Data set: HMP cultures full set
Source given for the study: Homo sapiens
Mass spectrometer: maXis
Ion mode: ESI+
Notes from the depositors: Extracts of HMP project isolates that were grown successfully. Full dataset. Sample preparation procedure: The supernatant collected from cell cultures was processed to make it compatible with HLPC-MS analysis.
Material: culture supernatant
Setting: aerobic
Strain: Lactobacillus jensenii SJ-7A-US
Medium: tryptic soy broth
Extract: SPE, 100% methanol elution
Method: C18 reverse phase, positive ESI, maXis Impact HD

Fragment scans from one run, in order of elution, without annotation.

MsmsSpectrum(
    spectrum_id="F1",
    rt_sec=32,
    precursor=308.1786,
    peaks=[(84.081,1.6),(86.098,1.3),(97.078,0.6),(98.061,5.2),(110.073,1.3),(120.082,1.1),(122.097,1.1),(125.073,13.1),(129.106,0.6),(136.077,0.6),(147.115,0.6),(153.069,0.6),(154.078,1.4),(156.082,1.0),(166.099,0.9),(167.121,15.1),(168.124,0.7),(169.102,0.7),(194.132,1.0),(195.117,55.8),(196.120,5.0),(197.123,0.8),(237.139,0.6),(239.121,0.6),(292.124,0.8),(308.179,100.0)]
)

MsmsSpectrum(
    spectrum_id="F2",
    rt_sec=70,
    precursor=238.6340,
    peaks=[(84.077,4.5),(86.097,26.1),(110.069,9.1),(111.090,5.4),(112.086,11.2),(113.069,5.4),(116.068,2.8),(120.079,11.8),(127.085,17.7),(129.103,4.2),(142.093,11.5),(149.071,3.0),(149.083,2.9),(156.078,7.6),(157.109,3.0),(166.061,8.1),(166.080,3.0),(175.115,2.8),(184.045,3.0),(186.136,15.0),(187.135,3.3),(197.103,6.8),(199.053,3.9),(214.129,100.0),(215.133,14.1),(223.153,6.2),(234.113,3.0),(237.122,4.8)]
)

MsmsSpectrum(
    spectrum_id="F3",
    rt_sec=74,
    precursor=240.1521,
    peaks=[(83.058,2.7),(84.043,1.9),(84.079,1.5),(86.095,100.0),(87.098,7.5),(93.045,2.6),(98.060,2.8),(110.070,45.7),(111.073,3.6),(120.079,3.5),(129.100,2.9),(141.104,2.0),(156.076,76.8),(157.078,6.8),(166.061,4.5),(178.131,2.3),(183.147,4.9),(197.129,14.9),(199.180,15.1),(207.120,1.7),(211.142,6.3),(212.145,2.0),(214.131,1.9),(225.123,22.5),(234.131,3.4),(235.119,23.6),(236.123,3.7),(240.150,3.4)]
)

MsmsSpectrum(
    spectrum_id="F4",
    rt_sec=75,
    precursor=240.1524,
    peaks=[(82.052,3.6),(83.059,3.0),(84.043,2.8),(84.083,5.5),(86.096,100.0),(87.099,5.8),(93.047,3.5),(95.059,3.7),(110.071,47.7),(116.070,4.4),(120.081,1.9),(129.097,2.8),(156.076,70.8),(162.102,2.4),(165.139,1.9),(166.061,10.0),(183.148,3.4),(197.130,7.7),(199.179,17.2),(200.183,2.3),(211.109,1.9),(214.130,2.4),(223.157,5.7),(225.120,9.8),(227.176,2.1),(234.122,4.6),(235.118,28.5),(236.119,4.6)]
)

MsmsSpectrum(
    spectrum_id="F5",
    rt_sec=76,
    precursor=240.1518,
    peaks=[(83.059,8.8),(84.044,4.5),(84.078,3.4),(86.096,100.0),(87.097,3.8),(95.057,4.2),(110.070,51.5),(111.071,4.5),(112.086,3.6),(114.088,3.0),(116.068,9.0),(120.079,6.9),(130.066,2.8),(156.075,73.6),(157.078,9.4),(163.085,3.8),(166.059,20.9),(167.064,2.8),(178.127,2.9),(183.146,6.0),(197.126,4.4),(199.183,16.3),(200.185,4.0),(214.129,4.2),(223.153,6.5),(234.125,7.0),(235.113,19.0),(236.122,4.7)]
)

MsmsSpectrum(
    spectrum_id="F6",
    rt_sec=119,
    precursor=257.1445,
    peaks=[(86.096,19.9),(93.068,3.3),(98.095,2.4),(103.056,4.1),(110.070,25.2),(111.077,3.8),(120.080,100.0),(121.066,2.7),(121.082,10.1),(129.104,4.6),(132.099,4.6),(139.089,2.3),(152.078,2.6),(156.076,44.5),(157.075,4.0),(166.057,7.2),(167.092,2.5),(183.144,2.8),(209.101,3.6),(211.143,3.3),(227.104,3.6),(233.163,7.1),(234.166,2.9),(235.120,18.1),(236.120,6.2),(238.135,2.3),(253.129,30.2),(254.136,4.0)]
)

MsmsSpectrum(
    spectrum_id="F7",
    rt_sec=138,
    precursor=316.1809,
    peaks=[(82.068,10.6),(84.049,54.8),(84.084,77.5),(86.099,68.0),(102.059,18.4),(110.076,25.2),(111.097,10.3),(116.076,14.8),(120.086,72.5),(127.091,12.6),(129.107,100.0),(130.056,56.3),(136.083,20.8),(140.087,9.6),(147.085,15.9),(156.085,16.6),(159.098,10.5),(175.096,11.8),(203.124,9.1),(217.128,9.5),(222.138,12.0),(227.116,17.1),(229.144,8.8),(240.145,29.0),(244.174,10.6),(253.144,8.9),(302.165,58.2),(303.170,10.3)]
)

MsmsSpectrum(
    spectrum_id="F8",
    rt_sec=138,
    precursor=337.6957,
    peaks=[(84.048,8.6),(86.102,1.5),(101.075,1.8),(110.077,2.5),(115.092,3.4),(120.086,3.4),(129.108,1.5),(130.055,19.4),(136.082,15.0),(137.082,1.5),(143.124,72.5),(144.127,6.8),(147.083,23.4),(166.103,1.6),(171.121,19.5),(198.134,1.5),(202.131,1.9),(227.112,11.7),(228.116,1.8),(229.166,3.5),(233.139,20.2),(234.143,2.0),(244.141,100.0),(245.143,11.2),(261.135,14.3),(268.178,4.0),(272.147,2.3),(330.196,2.3)]
)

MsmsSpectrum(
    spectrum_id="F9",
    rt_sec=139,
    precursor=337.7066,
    peaks=[(84.051,6.5),(84.087,4.1),(86.103,13.0),(101.079,3.2),(104.062,4.5),(110.080,5.0),(115.095,3.6),(116.080,2.4),(120.089,8.5),(129.112,3.9),(130.060,14.1),(136.085,10.0),(143.129,69.2),(144.131,5.0),(147.088,17.3),(169.107,2.1),(171.126,18.1),(175.133,2.2),(227.121,13.6),(229.173,8.5),(233.147,17.8),(244.148,100.0),(245.151,9.4),(261.144,16.0),(268.186,3.3),(272.156,6.4),(273.176,2.0),(301.211,2.7)]
)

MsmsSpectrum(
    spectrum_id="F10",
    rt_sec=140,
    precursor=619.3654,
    peaks=[(98.071,1.1),(104.064,3.4),(120.094,4.9),(126.069,1.8),(129.116,1.1),(130.063,2.9),(132.095,1.0),(147.092,8.7),(147.129,1.3),(158.114,1.0),(195.135,1.4),(201.128,1.1),(206.122,3.6),(217.156,1.4),(227.129,2.6),(244.157,28.1),(244.193,3.7),(245.159,3.8),(251.150,6.8),(279.147,5.9),(341.221,100.0),(342.224,17.5),(343.226,2.0),(376.212,4.3),(377.213,1.0),(391.279,1.4),(488.306,1.4),(616.394,1.3)]
)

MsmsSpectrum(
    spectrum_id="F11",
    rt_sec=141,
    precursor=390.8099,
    peaks=[(84.055,3.6),(84.092,49.0),(86.108,12.5),(101.121,4.9),(110.087,7.0),(115.104,3.9),(120.097,7.3),(129.120,17.4),(130.068,10.7),(136.095,6.4),(138.148,4.3),(147.097,30.3),(169.157,4.4),(181.160,7.9),(183.176,13.1),(197.157,6.8),(197.192,5.6),(211.174,7.5),(227.136,11.1),(229.188,6.7),(233.163,5.0),(244.165,100.0),(245.169,12.2),(310.258,4.5),(313.306,3.4),(323.292,5.2),(341.274,3.6),(341.303,13.9)]
)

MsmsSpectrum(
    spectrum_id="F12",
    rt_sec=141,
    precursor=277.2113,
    peaks=[(84.056,62.3),(84.093,18.3),(86.108,100.0),(102.069,7.1),(110.086,11.9),(115.102,9.5),(116.084,12.2),(120.095,6.3),(126.072,6.4),(129.085,5.7),(129.122,11.5),(130.069,65.5),(137.092,7.1),(147.097,28.1),(167.179,5.9),(169.157,33.0),(183.175,56.1),(190.165,6.3),(193.165,6.0),(197.155,15.6),(197.190,6.1),(211.175,93.3),(212.178,16.0),(215.165,7.4),(227.135,31.1),(244.165,67.5),(245.167,9.0),(264.244,7.2)]
)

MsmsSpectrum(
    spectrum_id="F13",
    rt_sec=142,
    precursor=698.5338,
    peaks=[(86.111,3.8),(129.125,4.9),(143.143,11.4),(171.143,14.1),(183.182,66.2),(184.185,7.5),(199.143,8.9),(211.181,40.9),(212.185,4.6),(215.177,8.9),(217.157,63.6),(218.161,6.2),(268.213,14.7),(294.233,13.6),(312.247,53.1),(313.251,8.5),(318.222,24.4),(381.316,7.4),(383.296,7.3),(454.384,3.9),(464.371,8.0),(482.383,74.0),(483.386,19.3),(510.382,3.8),(528.397,100.0),(529.401,24.1),(695.534,6.4),(698.533,44.2)]
)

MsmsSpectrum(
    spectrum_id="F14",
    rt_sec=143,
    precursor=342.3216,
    peaks=[(86.117,13.0),(110.097,1.0),(116.098,1.4),(183.193,10.2),(184.197,1.3),(211.195,10.0),(212.199,1.1),(229.210,100.0),(230.213,10.2),(342.322,20.0)]
)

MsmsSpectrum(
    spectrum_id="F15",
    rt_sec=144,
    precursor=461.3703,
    peaks=[(86.120,1.6),(101.098,2.2),(104.081,1.7),(110.101,8.2),(120.113,1.5),(157.140,11.9),(178.182,3.3),(183.199,2.5),(205.157,14.3),(206.158,1.2),(211.202,1.1),(223.216,5.3),(229.217,100.0),(230.221,10.7),(233.159,5.5),(245.196,1.5),(251.220,8.7),(360.292,1.1),(433.414,1.3)]
)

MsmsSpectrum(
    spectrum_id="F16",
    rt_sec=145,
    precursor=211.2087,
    peaks=[(86.122,10.9),(98.089,5.0),(114.125,1.6),(127.124,0.5),(138.168,3.9),(153.112,0.7),(154.120,8.2),(155.127,1.3),(155.203,3.1),(167.205,0.7),(183.205,12.5),(184.211,0.7),(194.182,0.8),(211.208,100.0)]
)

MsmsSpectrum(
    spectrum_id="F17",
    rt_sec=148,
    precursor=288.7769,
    peaks=[(81.071,1.3),(83.088,3.7),(93.076,3.9),(95.091,1.6),(107.094,1.8),(110.108,100.0),(111.111,4.3),(116.109,71.8),(117.114,7.7),(119.101,1.1),(138.112,4.8),(155.144,1.4),(161.163,3.1),(166.118,1.3),(178.193,24.2),(179.192,1.6),(181.172,1.4),(183.213,3.3),(184.213,1.5),(206.200,2.1),(211.217,1.9),(217.221,1.1),(223.231,37.1),(224.234,5.4),(234.202,1.3),(251.235,38.5),(252.238,11.2)]
)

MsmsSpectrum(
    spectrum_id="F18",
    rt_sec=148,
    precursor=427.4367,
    peaks=[(112.124,7.6),(116.109,14.9),(120.119,7.9),(127.130,7.3),(128.149,15.9),(136.122,8.7),(155.134,8.8),(167.174,10.0),(169.192,6.8),(171.206,9.1),(183.210,10.0),(185.190,8.7),(195.178,24.9),(197.194,7.8),(199.211,18.1),(211.213,13.6),(213.196,11.2),(214.191,7.8),(215.212,80.4),(216.212,8.0),(217.206,10.2),(229.232,100.0),(230.236,20.4),(263.232,10.6),(269.734,10.2),(272.251,11.1),(328.334,13.1),(427.436,11.1)]
)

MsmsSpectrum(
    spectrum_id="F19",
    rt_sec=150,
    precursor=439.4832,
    peaks=[(84.080,1.2),(84.116,1.5),(98.103,6.5),(110.118,2.9),(116.121,2.6),(120.133,3.6),(126.109,8.2),(183.229,40.5),(184.232,3.6),(185.173,1.3),(195.201,2.0),(211.236,62.0),(212.240,7.1),(213.219,2.2),(213.251,1.0),(215.234,2.9),(217.228,1.1),(229.255,72.8),(230.258,7.4),(231.269,2.6),(244.238,1.1),(308.332,2.6),(324.370,2.5),(326.350,100.0),(327.354,15.5),(328.358,2.4),(439.483,32.1)]
)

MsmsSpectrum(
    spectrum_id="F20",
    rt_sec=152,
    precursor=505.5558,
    peaks=[(119.108,1.7),(136.143,22.1),(137.147,1.8),(229.269,100.0),(230.272,10.3),(249.284,10.7),(250.289,1.3),(277.293,3.5)]
)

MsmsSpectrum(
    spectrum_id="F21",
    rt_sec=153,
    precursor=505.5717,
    peaks=[(116.132,1.1),(119.111,1.4),(136.148,18.7),(137.151,1.5),(201.230,1.1),(212.216,1.2),(229.277,100.0),(230.281,11.0),(231.283,1.3),(249.292,11.7),(250.298,2.0),(277.301,4.0),(394.435,1.2)]
)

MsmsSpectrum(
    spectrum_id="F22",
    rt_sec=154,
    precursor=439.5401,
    peaks=[(98.114,5.9),(110.133,2.1),(116.135,26.0),(117.137,3.3),(120.148,3.1),(126.126,3.8),(127.156,3.9),(133.135,1.4),(155.169,5.1),(181.236,1.3),(197.241,1.5),(209.246,1.8),(211.263,100.0),(212.268,12.7),(215.260,2.8),(217.255,1.9),(229.284,40.2),(230.289,4.0),(231.287,1.4),(245.260,1.1),(255.310,1.1),(310.385,2.3),(326.391,46.6),(327.396,7.3),(328.404,1.6),(439.540,84.4)]
)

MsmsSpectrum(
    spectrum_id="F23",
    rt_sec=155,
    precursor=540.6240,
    peaks=[(84.093,4.3),(116.137,4.2),(120.151,4.6),(126.127,5.5),(126.164,3.0),(141.185,8.3),(167.215,6.0),(183.220,7.0),(195.228,6.1),(200.256,62.9),(201.258,9.1),(211.268,10.4),(215.264,100.0),(216.270,8.9),(228.267,20.5),(229.289,4.4),(230.248,4.8),(268.323,3.0),(294.353,6.5),(308.375,8.3),(312.375,5.0),(316.370,10.3),(359.407,3.2),(391.461,4.1),(409.481,7.0),(417.984,9.0),(418.484,3.2),(537.619,3.6)]
)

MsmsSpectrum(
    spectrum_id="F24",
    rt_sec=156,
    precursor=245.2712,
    peaks=[(91.106,0.9),(93.124,0.5),(98.117,11.6),(103.113,1.5),(105.129,0.9),(112.093,1.6),(120.150,51.3),(121.154,5.4),(125.143,1.9),(126.151,1.1),(131.126,1.8),(137.153,2.2),(148.164,1.7),(153.155,4.4),(154.163,45.3),(155.166,3.6),(158.128,0.6),(172.213,6.6),(173.215,1.5),(183.222,1.0),(217.260,7.4),(218.263,1.5),(245.271,100.0)]
)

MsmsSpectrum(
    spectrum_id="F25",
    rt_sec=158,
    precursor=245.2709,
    peaks=[(98.117,15.5),(105.123,11.2),(120.149,64.6),(126.129,12.4),(133.153,13.7),(137.145,16.8),(148.160,10.6),(154.164,100.0),(155.172,28.0),(172.212,13.0),(199.231,11.8),(217.264,14.3),(226.238,13.7),(228.231,11.8)]
)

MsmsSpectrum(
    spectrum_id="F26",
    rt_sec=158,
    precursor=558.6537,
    peaks=[(110.135,4.7),(116.137,15.2),(120.151,6.1),(127.161,5.3),(158.191,3.8),(201.233,3.4),(203.237,10.2),(211.265,7.8),(213.247,7.7),(215.262,44.5),(216.268,5.8),(217.259,7.2),(229.288,27.7),(230.249,4.1),(230.290,4.7),(231.250,8.8),(244.272,3.9),(245.260,4.3),(263.292,27.7),(264.295,4.3),(300.367,5.3),(326.395,8.6),(327.399,9.7),(328.408,4.6),(344.400,6.3),(360.401,100.0),(361.406,21.5),(428.008,3.6)]
)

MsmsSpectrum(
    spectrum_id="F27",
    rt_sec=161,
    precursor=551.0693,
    peaks=[(116.128,2.3),(120.140,5.7),(127.150,5.1),(133.127,5.1),(136.143,28.7),(137.147,3.0),(155.159,19.5),(156.161,1.9),(213.194,9.1),(217.242,14.9),(218.246,2.4),(229.266,1.6),(230.229,100.0),(231.232,12.3),(235.261,15.9),(236.266,2.2),(240.291,3.3),(245.251,10.0),(246.256,2.0),(252.260,3.8),(263.272,8.3),(326.370,1.6),(337.392,11.6),(338.395,2.0),(360.372,3.6),(365.402,17.6),(366.405,4.5),(399.403,3.8)]
)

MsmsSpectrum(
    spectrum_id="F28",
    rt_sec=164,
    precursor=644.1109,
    peaks=[(101.111,7.5),(120.129,22.2),(178.206,23.3),(180.149,27.4),(180.170,8.9),(183.223,16.0),(195.191,10.2),(198.192,9.4),(199.188,15.1),(208.155,21.0),(211.230,12.8),(216.209,23.5),(217.220,12.5),(227.194,25.4),(229.211,8.7),(229.247,15.5),(245.223,11.1),(279.284,10.9),(297.301,8.9),(319.343,10.1),(326.339,15.4),(342.319,23.9),(344.321,100.0),(345.324,16.5),(455.447,15.8),(531.510,9.9),(583.561,39.4),(584.564,18.6)]
)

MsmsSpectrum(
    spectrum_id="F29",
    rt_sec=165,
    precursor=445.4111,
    peaks=[(91.089,2.4),(116.114,3.6),(119.092,6.3),(120.125,10.0),(127.133,14.1),(136.126,100.0),(137.129,8.7),(155.139,19.5),(217.214,27.2),(218.218,4.6),(229.239,54.8),(230.243,5.6),(235.232,54.9),(236.235,10.0),(245.220,22.9),(246.223,2.6),(252.228,3.5),(263.237,17.7),(264.244,2.6),(286.284,11.4),(302.264,3.3),(337.350,4.4),(360.325,4.0),(371.347,2.6),(383.372,56.5),(384.375,8.7),(399.352,29.4),(400.356,7.6)]
)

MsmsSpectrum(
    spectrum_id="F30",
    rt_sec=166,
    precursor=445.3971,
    peaks=[(91.085,2.6),(119.089,8.0),(120.122,10.8),(127.129,12.1),(136.122,100.0),(137.124,8.4),(155.134,14.2),(156.139,2.7),(183.210,2.8),(217.207,23.4),(218.210,3.6),(229.232,58.4),(230.237,5.2),(235.225,52.3),(236.228,8.7),(245.212,25.2),(246.220,3.9),(248.718,3.3),(252.221,2.8),(263.227,12.5),(286.274,15.6),(337.339,2.7),(360.313,3.1),(383.359,52.2),(384.364,12.4),(399.338,27.6),(400.344,6.4),(417.361,2.7)]
)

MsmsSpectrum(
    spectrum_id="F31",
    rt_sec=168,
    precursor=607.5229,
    peaks=[(84.070,12.8),(86.122,20.8),(101.101,8.6),(116.104,8.4),(120.117,23.7),(126.092,5.5),(136.118,9.1),(167.169,5.6),(169.184,31.7),(181.153,8.0),(183.205,8.3),(187.166,7.4),(195.173,7.6),(197.188,31.3),(217.201,23.2),(229.225,8.4),(230.184,25.8),(231.170,5.9),(245.190,100.0),(246.195,10.5),(296.287,23.7),(342.284,13.8),(344.286,7.2),(395.389,13.0),(425.397,5.4),(455.407,6.1),(583.504,20.0),(584.505,9.3)]
)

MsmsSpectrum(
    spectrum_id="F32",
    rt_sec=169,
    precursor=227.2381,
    peaks=[(81.091,3.8),(83.109,2.4),(86.120,64.4),(87.122,5.4),(98.123,10.8),(112.138,2.9),(114.121,25.2),(124.091,2.2),(125.134,2.4),(154.199,25.3),(162.119,3.3),(166.140,1.3),(167.117,4.6),(170.144,3.4),(182.202,14.5),(183.204,1.6),(184.137,3.1),(188.055,1.6),(199.233,23.6),(225.278,2.3),(227.236,100.0)]
)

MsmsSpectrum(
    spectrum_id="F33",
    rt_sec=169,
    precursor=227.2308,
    peaks=[(86.117,61.2),(87.122,3.4),(96.103,2.6),(97.089,1.9),(98.082,1.9),(98.094,1.4),(98.119,1.4),(99.079,2.2),(113.112,2.2),(114.119,14.5),(116.119,1.5),(125.138,1.7),(126.123,2.6),(144.158,1.7),(151.090,2.5),(154.198,10.5),(155.202,3.8),(168.122,2.0),(171.153,1.4),(172.040,2.0),(181.212,3.3),(182.197,16.6),(183.081,1.8),(183.209,3.0),(199.228,11.2),(200.230,5.6),(201.188,1.8),(227.231,100.0)]
)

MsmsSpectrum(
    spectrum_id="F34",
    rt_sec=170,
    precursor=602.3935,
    peaks=[(86.114,8.1),(114.114,7.3),(116.094,37.1),(120.106,22.0),(167.116,21.0),(183.187,7.7),(195.155,4.7),(211.188,5.8),(215.131,5.8),(217.179,70.6),(218.183,10.0),(229.203,20.3),(230.166,7.3),(245.178,45.4),(246.181,9.9),(257.145,4.8),(263.196,20.0),(326.277,9.4),(340.204,49.4),(341.207,11.5),(344.255,5.7),(360.269,100.0),(361.274,26.8),(459.303,27.0),(460.306,8.8),(487.307,20.3),(488.312,5.1),(583.446,5.2)]
)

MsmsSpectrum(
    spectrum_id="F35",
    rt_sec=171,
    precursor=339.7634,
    peaks=[(86.110,21.3),(115.073,3.2),(116.091,72.6),(117.096,5.5),(120.077,7.7),(121.086,4.2),(143.100,2.8),(156.108,7.0),(167.102,4.6),(168.111,6.7),(169.110,3.1),(183.125,7.4),(183.185,3.6),(185.142,27.8),(186.145,7.4),(195.127,18.1),(196.131,3.2),(197.142,6.8),(211.181,3.7),(212.157,100.0),(213.159,13.3),(214.169,2.4),(223.124,10.8),(234.163,5.0),(240.158,9.0),(280.233,5.5),(325.262,20.8),(326.266,3.8)]
)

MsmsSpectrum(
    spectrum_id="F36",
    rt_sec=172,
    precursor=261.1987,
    peaks=[(86.108,39.0),(87.112,5.8),(91.066,9.5),(114.108,9.1),(118.082,7.6),(119.082,5.4),(120.098,88.4),(121.098,6.4),(131.067,5.4),(136.094,12.8),(141.084,6.8),(148.092,5.0),(154.108,5.2),(163.080,5.0),(170.133,5.2),(181.101,6.0),(188.174,33.5),(195.113,6.2),(208.149,5.2),(215.152,9.9),(216.093,6.6),(216.169,14.5),(217.104,6.4),(233.200,41.5),(234.202,8.7),(245.149,7.2),(246.166,6.2),(261.197,100.0)]
)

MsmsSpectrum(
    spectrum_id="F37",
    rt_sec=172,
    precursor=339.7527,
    peaks=[(85.092,4.8),(86.108,16.8),(116.087,100.0),(117.089,8.4),(121.079,4.4),(129.089,4.0),(143.091,7.2),(143.142,3.4),(146.084,5.1),(156.102,7.1),(167.099,7.7),(168.107,8.1),(169.111,4.2),(183.118,8.0),(185.134,23.7),(195.119,19.6),(197.137,5.7),(212.151,87.5),(213.157,11.8),(222.160,3.7),(223.116,5.8),(225.153,5.0),(239.079,3.6),(280.225,5.2),(283.198,3.5),(310.252,3.3),(325.252,28.2),(326.257,9.5)]
)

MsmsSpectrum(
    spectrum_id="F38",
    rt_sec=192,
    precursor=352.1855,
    peaks=[(86.097,2.7),(96.080,2.9),(120.080,4.9),(123.055,13.8),(130.050,2.0),(137.104,5.8),(142.051,1.9),(152.085,1.9),(158.095,2.7),(179.118,79.5),(180.121,5.2),(191.117,2.7),(207.109,5.0),(208.112,2.0),(218.074,2.5),(231.118,2.4),(235.107,100.0),(236.110,16.7),(237.115,2.2),(254.116,2.3),(259.113,2.3),(278.189,2.6),(279.135,1.9),(279.230,2.1),(305.129,2.0),(306.183,2.4),(350.177,2.0),(352.183,42.0)]
)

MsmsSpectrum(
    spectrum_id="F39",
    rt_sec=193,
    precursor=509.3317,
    peaks=[(86.095,2.5),(96.081,2.5),(112.111,5.4),(118.088,2.0),(120.081,3.8),(126.124,2.2),(130.064,3.5),(136.116,2.6),(137.116,2.0),(140.103,2.9),(154.122,100.0),(155.125,6.0),(169.132,2.1),(182.116,23.5),(183.121,4.4),(215.138,55.5),(216.141,5.2),(229.154,6.4),(237.164,2.6),(245.114,4.5),(255.111,4.0),(267.206,20.4),(268.210,3.4),(295.200,51.8),(296.204,7.2),(297.213,2.2),(335.182,2.8),(509.332,6.5)]
)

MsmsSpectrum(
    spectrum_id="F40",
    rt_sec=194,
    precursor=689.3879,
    peaks=[(86.095,7.9),(120.007,4.2),(120.081,3.5),(136.073,5.1),(205.097,4.4),(206.080,8.4),(224.090,5.5),(229.155,34.4),(230.158,4.3),(238.124,3.1),(244.129,3.8),(245.112,5.0),(249.164,3.2),(251.101,25.7),(255.148,4.2),(263.099,5.6),(273.161,3.4),(319.166,7.0),(326.207,100.0),(327.209,17.1),(336.190,21.4),(337.191,5.7),(344.181,3.6),(364.185,24.1),(365.192,5.5),(440.246,5.5),(447.192,5.6),(687.371,4.9)]
)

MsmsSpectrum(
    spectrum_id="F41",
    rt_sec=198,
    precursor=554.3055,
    peaks=[(86.093,24.0),(101.069,10.0),(112.113,9.7),(116.070,18.4),(120.078,16.2),(136.073,26.4),(154.121,23.5),(155.124,13.3),(184.070,16.8),(191.113,12.8),(195.110,9.8),(200.136,11.7),(215.138,18.0),(217.132,19.7),(229.154,17.1),(230.114,16.6),(245.113,100.0),(246.115,21.5),(263.139,12.8),(270.132,9.8),(281.183,15.1),(283.107,9.7),(283.173,10.0),(295.166,24.6),(326.206,23.9),(342.172,12.4),(360.187,36.8),(361.193,10.2)]
)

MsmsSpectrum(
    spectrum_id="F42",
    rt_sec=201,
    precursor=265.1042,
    peaks=[(99.079,4.0),(103.051,2.7),(107.047,2.9),(117.080,3.6),(120.084,6.6),(123.042,2.6),(137.109,3.8),(150.089,4.2),(153.095,7.5),(164.028,3.6),(166.085,10.3),(168.181,1.6),(181.070,2.5),(189.024,2.5),(197.151,3.4),(201.093,2.2),(208.155,4.4),(219.090,2.7),(219.142,3.0),(223.068,3.3),(223.176,2.7),(224.120,2.3),(224.185,4.0),(225.045,3.3),(247.170,3.0),(248.177,2.3),(251.081,2.3),(265.102,100.0)]
)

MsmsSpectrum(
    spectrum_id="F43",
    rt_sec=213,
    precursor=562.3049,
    peaks=[(118.085,56.8),(120.080,57.4),(170.119,31.0),(183.150,25.7),(195.108,22.8),(199.106,20.8),(199.138,16.8),(215.138,43.2),(217.132,66.0),(227.101,62.4),(229.150,44.9),(231.098,24.1),(245.129,34.6),(249.161,66.4),(250.166,24.4),(263.140,21.4),(292.162,32.3),(295.159,54.8),(314.182,22.1),(331.124,18.5),(340.696,19.1),(342.176,38.9),(344.180,100.0),(358.213,21.4),(392.218,41.9),(486.274,23.8),(500.237,21.4),(539.290,34.6)]
)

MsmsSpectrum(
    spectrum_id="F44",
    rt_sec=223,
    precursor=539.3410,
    peaks=[(82.065,2.3),(86.096,22.0),(87.102,2.6),(124.038,2.2),(144.076,2.5),(157.093,1.9),(169.131,2.3),(184.131,2.4),(197.126,2.4),(199.189,2.0),(200.129,2.3),(209.095,2.4),(215.137,100.0),(216.142,10.9),(229.151,2.6),(229.169,2.4),(230.146,2.5),(235.126,2.7),(236.123,2.1),(264.111,2.9),(293.132,1.9),(294.102,2.6),(328.214,2.4),(328.242,1.9),(388.193,2.2),(410.194,3.0),(519.207,2.0),(539.337,2.2)]
)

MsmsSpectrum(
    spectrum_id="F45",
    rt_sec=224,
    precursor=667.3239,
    peaks=[(104.052,1.0),(140.049,2.5),(167.059,33.5),(167.116,1.3),(168.061,5.0),(169.063,1.2),(185.070,26.1),(186.072,3.4),(195.054,6.7),(213.064,13.7),(214.070,1.7),(229.159,1.7),(263.138,3.6),(264.112,70.4),(265.117,8.3),(266.120,1.6),(292.107,100.0),(293.110,13.2),(294.114,1.5),(341.180,1.7),(351.188,1.4),(360.192,15.3),(361.191,2.4),(408.249,1.3),(439.169,1.3),(473.268,1.6),(580.903,1.1)]
)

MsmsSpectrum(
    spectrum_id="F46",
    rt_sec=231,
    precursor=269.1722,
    peaks=[(82.984,7.4),(86.096,12.2),(101.986,10.0),(121.105,10.9),(123.080,10.9),(140.106,11.7),(152.056,8.7),(179.143,11.7),(186.005,9.1),(209.156,7.0),(226.248,9.1),(227.093,21.7),(233.031,10.0),(241.103,7.4),(242.785,10.0),(267.095,8.7),(269.174,100.0)]
)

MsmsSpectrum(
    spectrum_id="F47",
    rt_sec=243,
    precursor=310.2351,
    peaks=[(81.068,92.3),(84.081,66.7),(85.069,56.4),(104.050,56.4),(116.074,76.9),(129.064,51.3),(160.029,64.1),(163.109,69.3),(165.062,46.1),(181.093,51.3),(186.005,48.7),(204.873,51.3),(225.100,71.8),(237.155,53.9),(241.199,59.0),(247.179,61.5),(256.091,30.8),(266.082,38.5),(283.028,46.1),(283.880,100.0),(285.013,84.6),(286.728,46.1),(297.803,56.4),(308.051,30.8)]
)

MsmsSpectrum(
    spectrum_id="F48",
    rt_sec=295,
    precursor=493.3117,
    peaks=[(101.105,5.1),(111.060,5.6),(160.997,5.3),(166.106,5.1),(223.090,4.3),(227.090,5.1),(229.158,19.6),(232.096,4.4),(243.054,4.6),(245.009,5.8),(262.137,4.3),(289.109,4.4),(293.112,4.6),(294.055,5.5),(304.905,4.1),(317.209,5.8),(365.157,5.3),(373.953,4.8),(380.874,6.0),(385.668,4.6),(391.014,4.4),(419.239,5.3),(420.410,4.1),(440.823,4.6),(444.533,5.8),(452.011,4.3),(453.009,4.6),(493.317,100.0)]
)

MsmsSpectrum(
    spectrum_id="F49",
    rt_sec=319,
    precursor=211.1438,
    peaks=[(86.096,20.9),(98.060,17.8),(114.091,6.2),(125.036,7.0),(125.987,7.2),(132.962,3.7),(140.151,5.0),(141.140,4.3),(142.120,4.6),(147.991,7.5),(150.060,2.7),(155.165,4.6),(164.985,4.1),(174.099,5.0),(178.034,7.9),(183.130,2.9),(195.137,4.1),(211.142,100.0)]
)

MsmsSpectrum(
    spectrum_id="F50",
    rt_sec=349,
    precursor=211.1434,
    peaks=[(86.094,12.5),(97.065,3.6),(98.057,6.4),(114.091,3.2),(117.989,2.3),(138.119,5.2),(140.145,2.4),(153.069,3.6),(154.072,4.6),(155.149,3.0),(165.110,3.3),(166.124,3.3),(183.151,9.9),(188.065,2.7),(194.122,3.8),(202.018,3.8),(211.142,100.0)]
)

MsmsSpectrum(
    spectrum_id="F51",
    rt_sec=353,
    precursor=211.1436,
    peaks=[(86.094,17.7),(130.935,3.8),(140.141,4.4),(141.148,3.6),(154.076,15.9),(156.138,4.0),(168.131,3.2),(185.168,4.0),(200.131,3.8),(211.145,100.0)]
)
